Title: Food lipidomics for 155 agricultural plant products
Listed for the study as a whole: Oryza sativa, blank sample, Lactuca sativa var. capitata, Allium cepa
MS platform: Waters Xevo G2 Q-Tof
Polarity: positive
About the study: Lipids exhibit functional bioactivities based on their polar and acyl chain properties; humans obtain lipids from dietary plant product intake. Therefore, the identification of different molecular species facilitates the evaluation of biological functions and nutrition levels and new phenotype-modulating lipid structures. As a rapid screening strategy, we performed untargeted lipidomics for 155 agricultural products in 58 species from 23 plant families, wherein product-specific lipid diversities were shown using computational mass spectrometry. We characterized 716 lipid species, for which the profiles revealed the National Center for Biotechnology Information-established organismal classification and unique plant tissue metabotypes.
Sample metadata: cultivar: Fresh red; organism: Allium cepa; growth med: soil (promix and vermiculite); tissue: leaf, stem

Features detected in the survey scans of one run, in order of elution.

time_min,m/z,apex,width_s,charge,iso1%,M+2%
9.43,920.659,6.1e2,6,-,-,-
9.43,369.354,2.8e2,5,-,-,-
9.44,872.816,1.4e3,6,-,-,-
9.44,170.129,1.0e3,101,-,-,-
9.44,190.958,6.5e2,19,-,-,-
9.44,614.566,3.2e2,5,-,-,-
9.44,923.642,3.0e2,6,-,-,-
9.45,920.640,9.7e2,4,-,-,-
9.45,614.587,4.0e2,4,-,-,-
9.45,909.633,3.1e2,3,-,-,-
9.46,149.026,7.5e2,8,-,-,-
9.46,630.590,3.0e2,8,-,-,-
9.47,906.828,4.9e2,2,-,-,-
9.47,167.033,4.5e2,12,-,-,-
9.47,932.868,3.6e2,8,-,-,-
9.47,207.162,2.8e2,4,-,-,-
9.47,1060.806,2.6e2,3,-,-,-
9.47,536.443,1.4e3,5,-,-,-
9.47,819.779,1.3e3,5,-,-,-
9.47,1061.844,6.2e2,3,-,-,-
9.47,568.580,6.1e2,3,-,-,-
9.47,771.769,4.3e2,2,-,-,-
9.47,859.645,3.7e2,3,-,-,-
9.47,392.283,3.5e2,11,-,-,-
9.47,129.102,3.5e2,3,-,-,-
9.47,910.643,2.6e2,3,-,-,-
9.48,981.868,7.4e2,4,-,-,-
9.48,857.643,6.0e2,2,-,-,-
9.48,809.782,5.5e2,6,-,-,-
9.48,910.831,5.0e2,3,-,-,-
9.48,949.858,4.8e2,3,-,-,-
9.48,1062.862,3.6e2,4,-,-,-
9.48,411.394,3.4e2,3,-,-,-
9.48,866.821,3.0e2,3,-,-,-
9.48,931.851,1.4e3,8,-,-,-
9.48,551.556,1.3e3,4,-,-,-
9.48,919.614,8.5e2,2,-,-,-
9.48,536.430,7.2e2,4,-,-,-
9.48,396.373,4.8e2,2,-,-,-
9.48,369.348,4.6e2,3,-,-,-
9.48,338.341,4.1e2,2,-,-,-
9.48,811.800,3.5e2,3,-,-,-
9.48,149.023,1.3e3,11,-,-,-
9.48,568.587,6.5e2,3,-,-,-
9.49,190.961,7.3e2,3,-,-,-
9.49,999.702,3.2e2,2,1,70,-
9.49,893.839,3.1e2,2,-,-,-
9.49,709.661,2.5e2,4,-,-,-
9.49,782.571,4.8e2,7,-,-,-
9.50,714.505,8.1e2,4,-,-,-
9.50,910.815,7.4e2,2,-,-,-
9.50,171.148,6.0e2,3,-,-,-
9.50,932.852,4.9e2,5,-,-,-
9.50,860.808,4.9e2,2,-,-,-
9.50,537.440,4.4e2,2,-,-,-
9.50,546.510,9.5e2,5,-,-,-
9.50,188.958,8.8e2,10,-,-,-
9.50,810.803,5.7e2,3,-,-,-
9.50,783.593,5.1e2,2,-,-,-
9.50,771.758,3.5e2,2,-,-,-
9.50,909.650,3.5e2,2,-,-,-
9.51,968.863,1.1e3,3,1,68,-
9.51,910.848,3.4e2,2,-,-,-
9.51,397.380,9.7e2,2,-,-,-
9.51,949.865,5.0e2,2,-,-,-
9.52,894.546,5.8e2,2,-,-,-
9.52,716.527,3.1e2,5,-,-,-
9.52,391.286,1.6e3,18,1,38,-
9.52,909.821,1.4e3,3,-,-,-
9.52,149.932,1.2e3,10,-,-,-
9.52,129.104,4.6e2,6,-,-,-
9.52,409.370,3.9e2,3,-,-,-
9.52,1425.377,2.5e2,4,-,-,-
9.52,859.801,5.2e2,6,-,-,-
9.52,111.093,2.9e2,3,-,-,-
9.53,863.738,3.1e2,2,-,-,-
9.53,241.198,3.1e2,6,-,-,-
9.53,688.502,4.0e2,2,-,-,-
9.53,1467.012,3.0e2,2,-,-,-
9.53,971.899,2.9e2,4,-,-,-
9.54,872.578,9.2e2,6,-,-,-
9.54,690.526,6.2e2,1,-,-,-
9.54,918.863,3.4e2,2,-,-,-
9.54,844.790,3.4e2,3,-,-,-
9.54,810.785,3.3e2,2,-,-,-
9.55,931.857,9.8e2,5,1,57,-
9.55,750.769,5.4e2,4,-,-,-
9.55,411.406,4.7e2,2,1,25,-
9.55,708.669,3.2e2,6,-,-,-
9.55,1149.003,4.7e2,5,-,-,-
9.55,279.161,4.2e2,2,-,-,-
9.55,392.284,3.6e2,2,-,-,-
9.55,199.171,2.9e2,3,-,-,-
9.56,188.955,6.5e2,5,-,-,-
9.56,188.963,4.3e2,3,-,-,-
9.56,1193.018,3.0e2,5,-,-,-
9.57,1097.764,3.7e2,2,-,-,-
9.57,818.773,4.9e2,3,-,-,-
9.57,758.547,4.0e2,2,-,-,-
9.58,411.398,3.0e2,3,-,-,-
9.58,871.578,1.4e3,5,-,-,-
9.58,998.899,4.5e2,3,-,-,-
9.59,690.512,6.0e2,4,-,-,-
9.59,1048.944,5.9e2,2,-,-,-
9.59,537.445,5.4e2,6,-,-,-
9.59,209.080,4.3e2,1,-,-,-
9.59,750.781,4.2e2,3,-,-,-
9.59,1149.995,3.8e2,2,1,72,-
9.59,894.532,3.4e2,3,1,57,-
9.59,338.347,6.9e2,1,-,-,-
9.59,714.498,6.2e2,4,-,-,-
9.59,279.166,4.2e2,2,-,-,-
9.59,392.280,3.4e2,2,-,-,-
9.60,1098.759,4.4e2,2,-,-,-
9.60,712.471,3.2e2,2,-,-,-
9.60,536.435,1.0e3,2,1,40,-
9.60,1047.915,1.0e3,3,-,-,-
9.60,190.958,7.4e2,5,-,-,-
9.60,409.377,4.9e2,3,-,-,-
9.60,750.722,3.2e2,1,-,-,-
9.60,1096.751,3.0e2,3,-,-,-
9.61,1047.939,8.1e2,2,-,-,-
9.61,714.512,4.9e2,2,-,-,-
9.61,167.035,4.7e2,2,-,-,-
9.61,758.584,4.7e2,1,-,-,-
9.61,1049.943,4.0e2,2,-,-,-
9.61,918.853,3.6e2,1,-,-,-
9.61,845.821,2.9e2,5,-,-,-
9.61,391.282,1.4e3,4,-,-,-
9.61,1061.912,4.8e2,2,-,-,-
9.61,873.580,4.7e2,4,-,-,-
9.61,1096.775,4.2e2,2,-,-,-
9.61,870.813,3.0e2,3,-,-,-
9.61,1009.889,2.9e2,2,-,-,-
9.62,948.929,3.0e2,2,-,-,-
9.62,957.886,8.7e2,4,-,-,-
9.62,918.866,4.4e2,2,-,-,-
9.62,716.527,3.6e2,3,-,-,-
9.62,715.503,3.0e2,2,-,-,-
9.62,894.538,5.3e2,9,-,-,-
9.62,171.149,4.1e2,7,-,-,-
9.63,188.960,7.8e2,7,-,-,-
9.63,894.579,3.0e2,2,-,-,-
9.63,1047.901,8.6e2,2,-,-,-
9.63,957.837,7.3e2,2,-,-,-
9.63,536.442,6.3e2,3,-,-,-
9.63,207.158,3.7e2,3,-,-,-
9.63,845.787,3.6e2,2,-,-,-
9.64,129.102,6.6e2,3,-,-,-
9.64,948.892,3.9e2,7,-,-,-
9.64,427.384,3.6e2,3,-,-,-
9.64,782.574,3.6e2,2,-,-,-
9.64,279.151,2.5e2,5,-,-,-
9.65,149.930,1.0e3,9,-,-,-
9.65,764.786,9.2e2,1,1,54,-
9.65,1008.927,7.3e2,2,-,-,-
9.65,1048.891,7.0e2,2,-,-,-
9.65,688.490,3.7e2,5,-,-,-
9.65,844.756,2.8e2,1,-,-,-
9.65,1032.889,2.6e2,4,-,-,-
9.66,1049.916,7.1e2,5,-,-,-
9.66,690.502,6.1e2,5,1,50,-
9.66,712.496,5.9e2,3,-,-,-
9.66,748.584,3.1e2,5,-,-,-
9.66,209.082,2.8e2,3,-,-,-
9.66,892.522,2.7e2,5,-,-,-
9.67,844.797,8.0e2,8,1,58,-
9.67,1111.732,3.9e2,4,-,-,-
9.67,928.857,3.8e2,5,-,-,-
9.67,338.345,3.0e2,4,-,-,-
9.67,149.135,2.7e2,3,-,-,-
9.67,879.732,2.9e2,6,-,-,-
9.67,716.510,2.8e2,9,-,-,-
9.69,1062.905,1.2e3,9,1,67,22
9.69,149.934,7.5e2,9,-,-,-
9.69,951.687,3.7e2,5,-,-,-
9.69,886.844,3.6e2,5,-,-,-
9.69,873.822,3.6e2,4,-,-,-
9.69,207.155,3.1e2,3,-,-,-
9.70,880.832,7.9e2,4,1,41,-
9.70,809.796,7.0e2,3,-,-,-
9.70,747.614,6.7e2,6,1,70,-
9.70,863.749,6.3e2,6,-,-,-
9.70,190.958,5.8e2,5,-,-,-
9.70,614.579,4.3e2,5,-,-,-
9.70,930.853,3.4e2,3,-,-,-
9.70,880.741,3.0e2,3,-,-,-
9.71,630.599,8.0e2,4,-,-,-
9.71,613.566,6.9e2,5,-,-,-
9.71,908.826,6.6e2,8,-,-,-
9.71,810.774,5.7e2,4,-,-,-
9.71,613.587,4.0e2,6,-,-,-
9.71,1046.888,2.6e2,5,-,-,-
9.72,392.286,4.2e2,5,-,-,-
9.72,1111.772,3.3e2,3,1,65,-
9.72,881.824,2.5e2,8,-,-,-
9.73,537.432,6.5e2,3,-,-,-
9.73,630.590,5.9e2,6,-,-,-
9.74,983.882,1.3e3,6,-,-,-
9.74,768.742,1.1e3,11,1,58,21
9.74,906.842,1.0e3,4,1,44,-
9.74,1046.902,5.5e2,2,-,-,-
9.74,129.107,2.8e2,3,-,-,-
9.75,1110.738,4.3e2,3,-,-,-
9.75,901.825,4.2e2,3,-,-,-
9.76,149.024,9.1e2,7,-,-,-
9.76,809.771,4.7e2,2,1,37,-
9.76,695.459,3.2e2,2,-,-,-
9.76,910.818,2.8e2,6,-,-,-
9.76,1063.895,2.7e2,3,-,-,-
9.76,893.527,7.7e2,2,-,-,-
9.76,1023.878,6.4e2,8,1,31,-
9.76,483.499,3.2e2,2,-,-,-
9.76,1026.841,2.5e2,4,-,-,-
9.76,984.880,6.6e2,5,-,-,-
9.76,758.566,4.9e2,3,-,-,-
9.77,391.285,1.6e3,15,-,-,-
9.77,147.934,8.7e2,3,-,-,-
9.77,782.566,6.0e2,2,1,39,-
9.77,118.088,4.9e2,4,-,-,-
9.77,848.808,4.8e2,2,-,-,-
9.77,111.092,3.7e2,5,-,-,-
9.78,871.571,1.3e3,7,-,-,-
9.78,984.900,4.5e2,3,-,-,-
9.78,792.804,3.6e2,2,-,-,-
9.78,907.541,3.3e2,2,-,-,-
9.78,780.549,3.3e2,6,-,-,-
9.78,715.514,3.1e2,4,-,-,-
9.78,279.152,2.5e2,2,-,-,-
9.78,757.752,5.0e2,3,-,-,-
9.78,747.588,3.1e2,2,-,-,-
9.78,207.158,2.6e2,2,-,-,-
9.79,932.872,1.0e3,3,-,-,-
9.79,756.765,9.8e2,3,-,-,-
9.79,714.500,5.0e2,4,-,-,-
9.79,975.904,3.3e2,2,-,-,-
9.79,716.523,2.9e2,2,-,-,-
9.79,1011.914,2.9e2,2,-,-,-
9.79,1259.349,2.9e2,5,-,-,-
9.79,898.799,2.7e2,2,-,-,-
9.79,688.474,2.6e2,2,-,-,-
9.79,623.653,2.5e2,3,-,-,-
9.79,188.957,9.4e2,6,-,-,-
9.79,241.203,3.8e2,4,-,-,-
9.80,622.668,5.2e2,2,-,-,-
9.80,712.477,3.5e2,2,-,-,-
9.80,1260.354,3.5e2,2,-,-,-
9.80,946.848,2.9e2,4,-,-,-
9.80,759.578,2.6e2,2,-,-,-
9.80,690.521,6.5e2,2,-,-,-
9.80,894.578,2.6e2,5,-,-,-
9.81,149.025,8.5e2,6,-,-,-
9.81,893.546,6.9e2,10,-,-,-
9.81,640.690,4.3e2,3,-,-,-
9.81,906.838,3.8e2,2,-,-,-
9.81,944.877,3.6e2,6,-,-,-
9.81,793.833,4.3e2,2,-,-,-
9.81,1260.343,2.8e2,2,-,-,-
9.81,775.800,2.6e2,3,-,-,-
9.81,895.546,2.6e2,2,-,-,-
9.82,970.851,5.7e2,1,-,-,-
9.82,392.295,4.8e2,2,-,-,-
9.82,933.803,3.8e2,2,-,-,-
9.82,784.545,3.7e2,2,-,-,-
9.82,871.580,1.2e3,2,-,-,-
9.82,982.861,7.8e2,2,-,-,-
9.82,167.037,5.9e2,4,-,-,-
9.82,171.138,4.7e2,2,-,-,-
9.83,639.704,1.1e3,3,-,-,-
9.83,847.819,8.6e2,3,-,-,-
9.83,640.673,3.0e2,4,-,-,-
9.83,910.841,1.3e3,7,1,64,28
9.83,970.884,1.1e3,3,1,48,-
9.83,690.503,5.6e2,6,-,-,-
9.83,782.584,3.5e2,2,-,-,-
9.83,279.158,4.1e2,3,-,-,-
9.83,199.168,3.2e2,2,-,-,-
9.84,639.677,1.2e3,2,-,-,-
9.84,764.789,2.9e2,6,-,-,-
9.84,944.830,2.9e2,3,-,-,-
9.84,241.207,2.6e2,4,-,-,-
9.84,398.380,2.6e2,5,-,-,-
9.84,670.642,2.6e2,5,-,-,-
9.84,872.582,8.9e2,8,1,30,-
9.84,688.489,3.6e2,1,-,-,-
9.84,696.658,3.3e2,3,-,-,-
9.84,973.866,3.0e2,2,-,-,-
9.84,940.849,2.9e2,2,-,-,-
9.85,695.456,3.8e2,3,-,-,-
9.85,537.448,2.8e2,3,-,-,-
9.85,715.511,2.7e2,1,-,-,-
9.85,718.534,4.5e2,2,-,-,-
9.85,716.520,2.8e2,2,-,-,-
9.86,397.385,1.2e3,4,-,-,-
9.86,188.959,9.9e2,12,-,-,-
9.86,639.688,9.3e2,3,-,-,-
9.86,974.858,6.0e2,2,-,-,-
9.86,747.737,5.2e2,3,-,-,-
9.86,782.569,3.0e2,3,-,-,-
9.86,910.829,1.0e3,4,-,-,-
9.86,1046.906,4.5e2,2,-,-,-
9.86,199.172,4.5e2,1,-,-,-
9.86,427.379,3.6e2,3,-,-,-
9.86,861.818,6.8e2,2,-,-,-
9.86,691.503,4.5e2,2,-,-,-
9.86,990.691,3.0e2,7,-,-,-
9.86,169.136,2.8e2,4,-,-,-
9.87,987.718,5.6e2,6,1,55,-
9.87,764.780,4.1e2,3,1,65,-
9.87,859.693,3.6e2,8,-,-,-
9.87,941.882,3.6e2,5,-,-,-
9.88,940.867,1.2e3,6,-,-,-
9.88,690.520,5.0e2,6,-,-,-
9.88,903.794,2.5e2,4,-,-,-
9.90,948.678,1.4e3,7,-,-,-
9.90,783.582,2.6e2,6,-,-,-
9.91,951.660,5.8e2,5,-,-,-
9.91,958.893,4.4e2,6,-,-,-
9.91,863.773,4.2e2,7,-,-,-
9.91,879.738,2.7e2,6,-,-,-
9.93,939.863,1.5e3,5,-,-,-
9.93,863.754,8.8e2,7,-,-,-
9.93,872.824,5.3e2,7,1,52,-
9.93,630.603,4.2e2,5,-,-,-
9.93,886.829,3.1e2,7,-,-,-
9.93,928.846,2.8e2,6,-,-,-
9.94,714.502,5.5e2,9,-,-,-
9.94,892.524,4.8e2,3,-,-,-
9.94,863.737,3.8e2,6,-,-,-
9.94,631.609,3.2e2,3,-,-,-
9.94,1179.027,5.5e2,5,-,-,-
9.94,690.507,5.3e2,5,-,-,-
9.94,862.820,2.9e2,6,-,-,-
9.95,118.086,5.5e2,2,-,-,-
9.96,171.144,3.7e2,3,-,-,-
9.98,894.530,4.3e2,4,-,-,-
9.98,802.741,3.9e2,3,-,-,-
9.98,569.593,3.3e2,4,-,-,-
9.99,1178.033,1.0e3,6,-,-,-
9.99,338.343,5.4e2,3,-,-,-
9.99,190.960,7.7e2,7,-,-,-
10.00,551.557,1.1e3,3,-,-,-
10.00,837.810,7.2e2,6,1,83,-
10.00,872.591,5.7e2,4,-,-,-
10.00,887.652,5.4e2,2,-,-,-
10.00,886.651,5.1e2,2,-,-,-
10.00,759.578,4.0e2,2,-,-,-
10.00,147.932,1.1e3,3,-,-,-
10.00,568.584,9.4e2,4,-,-,-
10.00,885.663,4.5e2,2,-,-,-
10.00,782.561,4.0e2,5,-,-,-
10.00,575.503,3.9e2,1,-,-,-
10.00,392.289,3.6e2,5,-,-,-
10.00,129.106,3.5e2,2,-,-,-
10.00,167.031,3.5e2,3,-,-,-
10.01,948.690,3.9e2,1,-,-,-
10.01,111.091,1.0e3,1,-,-,-
10.01,1178.065,5.8e2,2,-,-,-
10.01,427.372,5.2e2,3,-,-,-
10.01,1219.049,2.6e2,3,-,-,-
10.02,799.815,5.6e2,2,-,-,-
10.02,756.549,3.4e2,3,-,-,-
10.02,801.739,2.7e2,2,-,-,-
10.02,958.872,1.1e3,5,-,-,-
10.02,714.506,6.1e2,3,-,-,-
10.02,1178.006,5.2e2,2,-,-,-
10.03,690.509,8.2e2,5,1,42,-
10.03,1179.049,2.7e2,2,-,-,-
10.03,1035.953,2.7e2,1,-,-,-
10.03,910.834,1.2e3,4,-,-,-
10.04,871.574,1.2e3,14,-,-,-
10.04,1191.973,5.7e2,2,-,-,-
10.04,1059.000,7.0e2,2,-,-,-
10.04,959.885,6.7e2,3,-,-,-
10.04,149.931,1.0e3,10,-,-,-
10.04,920.858,2.8e2,2,-,-,-
10.05,130.050,4.6e2,2,-,-,-
10.05,129.102,3.8e2,3,-,-,-
10.05,392.292,3.6e2,3,-,-,-
10.05,207.158,3.2e2,4,-,-,-
10.05,758.540,3.1e2,2,-,-,-
10.05,1179.028,3.0e2,2,-,-,-
10.05,986.920,5.0e2,3,-,-,-
10.05,1026.907,4.9e2,2,-,-,-
10.05,199.172,2.6e2,2,-,-,-
10.06,1178.041,4.8e2,3,-,-,-
10.06,693.443,2.7e2,2,-,-,-
10.06,1035.897,2.6e2,2,-,-,-
10.06,1191.999,6.4e2,2,-,-,-
10.06,714.490,6.2e2,3,1,38,-
10.06,1177.021,4.3e2,2,-,-,-
10.07,959.897,6.8e2,2,-,-,-
10.07,911.843,5.6e2,5,1,72,-
10.07,118.088,3.4e2,2,-,-,-
10.07,1192.985,2.6e2,5,-,-,-
10.07,871.564,1.3e3,1,-,-,-
10.07,190.957,6.7e2,5,-,-,-
10.07,782.580,5.0e2,2,-,-,-
10.08,797.774,6.8e2,2,-,-,-
10.08,986.890,6.6e2,2,-,-,-
